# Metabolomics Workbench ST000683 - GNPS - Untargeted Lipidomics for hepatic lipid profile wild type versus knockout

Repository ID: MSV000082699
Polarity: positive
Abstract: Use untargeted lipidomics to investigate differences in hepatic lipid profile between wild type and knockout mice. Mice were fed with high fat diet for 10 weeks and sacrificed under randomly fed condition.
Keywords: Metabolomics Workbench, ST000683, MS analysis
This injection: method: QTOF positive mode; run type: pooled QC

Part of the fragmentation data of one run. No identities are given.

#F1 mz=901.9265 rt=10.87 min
# mz,rel. int.
265.2513,2
339.2892,3
575.5023,7
576.5078,5
577.5157,13
578.5215,15
579.5300,3
580.5360,2
600.5060,4
601.5182,57
602.5222,100
603.5343,88
604.5368,50
605.5500,9
627.5350,7
628.5385,16
629.5452,11
630.5526,3
866.7734,5
884.7787,27
885.7892,4

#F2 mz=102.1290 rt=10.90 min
# mz,rel. int.
57.0724,2
58.0681,12
60.0470,29
60.0836,32
72.0826,2
73.0879,1
74.0977,6
84.0812,1
102.1281,100

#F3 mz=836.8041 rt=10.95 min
# mz,rel. int.
184.0725,2
537.5201,38
549.4791,4
551.5027,12
563.5361,100
565.5533,9
577.5193,13
591.5653,3
651.5372,2
819.7679,6
819.7966,5

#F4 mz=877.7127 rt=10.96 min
# mz,rel. int.
265.2520,3
575.5001,3
576.5024,6
577.5173,68
578.5208,100
579.5287,4
580.5325,4
603.5327,44
604.5366,79
605.5473,2
860.7771,8

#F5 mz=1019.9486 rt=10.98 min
# mz,rel. int.
102.1266,2
102.1342,1
103.1314,1
104.0710,1
130.0922,1
130.1584,1
369.3511,11
633.5717,2
661.5933,1
937.8162,35
938.7838,1
938.8170,2
1016.6620,1
1019.9346,100

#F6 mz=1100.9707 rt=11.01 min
# mz,rel. int.
545.4597,2
547.4819,1
549.4884,2
551.5123,2
571.4739,1
575.4995,6
577.5161,19
601.4973,1
601.5245,2
603.5214,1
603.5443,1
799.6884,1
801.6934,17
802.6968,1
803.7224,3
827.7149,31
829.7136,1
829.7540,1
912.8120,1
1040.8014,2
1040.8394,2
1083.9042,2
1083.9630,5
1084.7583,1
1097.4866,1
1100.9810,100

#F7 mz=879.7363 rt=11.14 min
# mz,rel. int.
575.5015,1
577.5176,8
578.5207,16
579.5267,14
580.5319,15
597.4846,2
599.4961,1
601.5219,1
603.5350,1
604.5378,4
605.5440,12
606.5499,18
623.5004,2
862.7900,1
876.9303,1
879.7438,100

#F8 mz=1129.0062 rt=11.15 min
# mz,rel. int.
551.5031,1
573.4866,3
575.4985,11
577.5189,16
579.5323,1
599.4998,3
601.5196,2
603.5362,5
605.5485,4
801.6962,3
803.7210,1
805.7280,1
827.7123,5
829.7260,20
831.7440,4
837.7594,1
855.7409,34
856.7522,1
1111.9806,8
1129.0144,100

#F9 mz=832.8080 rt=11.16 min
# mz,rel. int.
184.0728,6
257.2502,1
263.2345,1
503.4854,5
533.4496,1
533.5277,17
535.4701,1
535.5458,37
547.4669,2
559.4718,2
559.5421,30
560.5422,1
561.4836,2
561.5598,35
562.5630,1
563.5953,1
573.4807,1
573.5477,1
576.5062,1
577.5045,2
587.4985,1
587.5873,1
589.5993,2
627.5302,1
649.5044,3
649.5289,2
650.5120,1
773.4849,3
773.5056,2
773.5220,2
774.5231,2
815.7202,1
815.7745,2
815.8701,1
830.1766,1
832.8093,100

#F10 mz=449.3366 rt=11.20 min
# mz,rel. int.
59.0626,49
102.1284,1
241.0574,1
348.2166,3
354.9531,7
366.2119,6
449.3340,100

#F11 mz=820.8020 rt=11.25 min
# mz,rel. int.
237.2215,2
239.2345,2
491.4696,3
519.5118,2
521.4575,32
521.5320,13
523.4702,26
547.4704,98
547.5434,14
548.4836,2
549.4865,100
549.5591,12
561.5564,3
575.5052,54
575.5712,3
577.5209,10
803.6959,4
803.8165,4
820.8140,32

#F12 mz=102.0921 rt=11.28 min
# mz,rel. int.
57.0724,5
58.0674,25
59.8990,2
60.0471,100
60.0837,76
61.0677,2
72.0831,4
74.0987,16
84.0804,3
102.0906,25

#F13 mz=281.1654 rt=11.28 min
# mz,rel. int.
121.0295,4
122.0318,3
123.0331,4
149.0227,50
150.0262,81
151.0281,100
206.0879,8
207.0897,18
281.1634,22

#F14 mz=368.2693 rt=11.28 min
# mz,rel. int.
88.0721,4
88.1124,100
89.1154,39
90.1195,10
101.0558,2
102.1306,2
199.9655,5
368.2692,49

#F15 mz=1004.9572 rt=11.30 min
# mz,rel. int.
59.0640,1
88.1126,7
145.1071,4
325.1974,1
577.5301,2
601.5291,2
631.5786,2
636.4883,1
637.4572,1
693.6312,1
731.6694,2
731.7076,2
883.8302,1
922.8273,3
945.7582,2
987.7329,2
987.8083,3
987.9258,5
988.0146,2
991.7990,2
991.8400,2
991.8658,9
991.9269,3
1004.9536,100

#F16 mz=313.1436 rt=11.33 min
# mz,rel. int.
84.0813,3
88.1121,2
91.0547,68
121.0271,6
149.0230,100
150.0281,5
205.0869,28
212.0892,14
212.1236,9
239.0690,8
269.0414,4
271.2208,5
295.1956,6
295.2211,10
296.1494,5
296.1797,4
296.1998,2
298.2419,5
313.1432,46

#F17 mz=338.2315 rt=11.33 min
# mz,rel. int.
59.0624,100
59.0837,3
60.0676,14
60.0823,28
70.0663,3
81.0732,3
84.0820,3
102.1319,8
146.0923,5
149.0291,14
167.1415,5
170.0894,7
184.1721,5
237.1263,6
237.1370,12
237.1703,8
254.1872,8
255.1309,15
255.1906,2
256.2774,4
279.1436,4
279.1743,4
296.1907,9
296.2077,4
303.1453,2
321.1866,5
321.3130,16

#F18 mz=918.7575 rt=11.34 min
# mz,rel. int.
59.0632,10
88.1132,3
563.5413,5
573.4863,6
577.5162,20
591.5688,20
603.5372,4
604.5402,2
605.5444,4
617.5887,10
618.5744,2
619.6002,100
621.6097,2
631.5599,5
633.5790,4
645.6155,74
901.8605,22

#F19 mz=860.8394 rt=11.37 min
# mz,rel. int.
265.2505,1
503.4767,3
517.4990,2
531.5173,4
535.5395,1
559.5419,7
561.4751,2
561.4971,3
561.5576,44
563.5011,11
563.5767,21
575.5030,11
577.5182,2
578.5211,2
587.4992,9
587.5728,10
589.5172,5
589.5885,6
601.5209,4
604.5483,2
843.7693,2
843.8306,2
860.8370,100

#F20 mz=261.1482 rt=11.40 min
# mz,rel. int.
70.0674,10
88.1129,17
98.9775,100
99.9792,24
140.0016,14
141.9682,19
142.0423,10
149.1352,7
158.9929,25
159.0357,10
160.0402,35
200.9450,6
242.9703,25
244.1499,6

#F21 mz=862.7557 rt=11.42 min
# mz,rel. int.
265.2496,2
561.4857,2
562.4952,2
562.5585,4
563.5010,100
564.5047,2
564.5839,2
565.5142,13
565.5901,2
575.4945,18
576.4946,2
576.5237,2
577.5158,74
589.5142,85
591.5221,4
591.5424,4
603.5329,26
804.5494,3
845.7220,3
845.7549,7
845.8253,2

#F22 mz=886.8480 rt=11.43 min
# mz,rel. int.
263.2298,5
529.4908,8
529.5164,8
535.5560,6
543.5289,7
561.5577,9
563.5052,12
563.5765,9
563.5980,6
575.4944,11
577.5108,13
585.5455,5
587.5032,88
587.5672,45
587.5992,8
589.5183,85
589.5840,62
591.5292,8
591.6011,6
599.4874,8
599.5171,6
601.5206,100
603.5258,12
613.5193,28
613.5762,20
615.5200,12
630.5692,10
804.5498,6
851.7727,5
868.8386,21
868.8670,21
869.7139,7
869.7491,15
869.7803,15
869.8109,4
869.8346,9

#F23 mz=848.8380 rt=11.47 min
# mz,rel. int.
505.4978,2
549.4875,53
549.5588,5
550.4897,2
551.5026,26
575.5028,100
575.5768,3
576.5042,4
577.5176,56
603.5325,8
831.7419,4

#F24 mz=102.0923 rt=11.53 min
# mz,rel. int.
57.0725,4
58.0679,21
60.0470,100
60.0834,62
72.0818,4
74.0979,14
102.0902,29

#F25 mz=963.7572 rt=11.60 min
# mz,rel. int.
577.5186,17
578.5212,24
605.5491,5
606.5565,7
633.5793,9
634.5813,18
661.6069,4
662.6169,9
663.6254,14
664.6306,38
685.4343,4
689.6429,15
690.6456,40
878.7312,9
881.7546,100
903.7257,2
905.7520,13
919.7343,2
963.7472,70

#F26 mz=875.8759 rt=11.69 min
# mz,rel. int.
263.2369,3
265.2532,2
575.5038,57
576.5073,100
577.5194,53
578.5225,73
601.5199,47
602.5235,96
603.5346,19
604.5380,22
840.7537,3
858.7621,22
872.9958,3

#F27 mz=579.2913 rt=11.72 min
# mz,rel. int.
301.1403,100
579.2899,16

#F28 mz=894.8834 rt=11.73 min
# mz,rel. int.
311.2399,2
549.4848,19
551.4971,7
565.5534,2
573.4803,13
575.5015,18
579.5069,4
579.5401,4
593.5841,73
594.5712,2
597.4904,11
599.4910,6
607.5613,7
621.4851,4
621.6174,100
623.4981,6
807.5803,3
859.7389,2
877.7252,12
877.8461,12

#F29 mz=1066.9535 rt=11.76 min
# mz,rel. int.
121.1010,1
137.1328,1
177.1631,11
189.1632,1
215.1796,1
285.2580,2
321.2583,1
347.2740,2
361.2908,1
387.3040,1
399.3052,1
401.3221,1
405.3514,1
413.3183,1
444.3742,15
537.4449,11
603.5129,4
617.5244,1
643.5464,1
655.5473,1
657.5588,1
669.5551,1
793.6846,36
873.7675,1
899.7812,3
913.8059,1
925.7959,1
1049.9271,34
1066.9548,100

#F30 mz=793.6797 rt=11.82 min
# mz,rel. int.
93.0699,1
121.1003,1
137.1319,1
177.1621,4
203.1789,1
215.1815,1
307.2429,1
347.2721,1
359.2696,1
361.2844,1
387.3018,1
399.3028,1
401.3175,1
443.3601,1
444.3728,4
494.4257,1
522.4609,1
537.4450,15
603.5159,1
651.5324,1
652.5351,17
657.5674,1
669.5602,1
793.6846,100

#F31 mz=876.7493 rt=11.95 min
# mz,rel. int.
265.2528,3
575.5037,7
576.5068,9
577.5177,100
578.5227,7
579.5265,9
602.5228,7
603.5333,81
605.5446,3
859.7719,8
873.9993,2

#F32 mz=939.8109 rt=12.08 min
# mz,rel. int.
59.0629,3
599.4943,1
854.7274,4
855.7324,1
857.7481,2
879.7393,8
880.7526,1
881.7537,24
882.7746,1
895.7563,1
939.8132,100

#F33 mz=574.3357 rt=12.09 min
# mz,rel. int.
149.0229,55
205.0854,37
279.1580,100
296.1851,4
574.3326,6

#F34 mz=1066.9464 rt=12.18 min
# mz,rel. int.
121.1010,1
137.1322,1
177.1631,8
269.2271,2
321.2570,2
347.2737,2
361.2876,1
365.3187,1
399.3032,1
401.3200,1
405.3526,1
413.3199,1
525.4669,1
537.4443,7
603.5137,5
617.5296,1
643.5456,1
655.5441,1
657.5591,2
669.5596,2
793.6850,30
859.7545,1
899.7826,1
1049.9243,21
1063.5300,1
1066.9520,100

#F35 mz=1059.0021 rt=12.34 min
# mz,rel. int.
549.4888,6
563.4990,1
575.5024,1
577.5189,12
603.5292,2
759.7155,20
773.7274,1
785.7307,25
787.7530,6
799.7418,1
813.7718,3
1041.9700,1
1055.6306,1
1059.0040,100

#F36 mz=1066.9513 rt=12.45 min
# mz,rel. int.
121.1012,1
137.1325,1
177.1633,5
189.1634,1
269.2256,2
347.2738,2
361.2883,1
387.3055,1
399.3041,1
401.3208,1
405.3515,1
413.3194,1
525.4647,1
537.4446,6
603.5120,7
617.5284,1
643.5466,1
655.5464,1
656.5541,1
657.5621,2
669.5636,1
793.6873,18
899.7862,2
925.7984,1
1049.9272,20
1063.5461,1
1066.9542,100
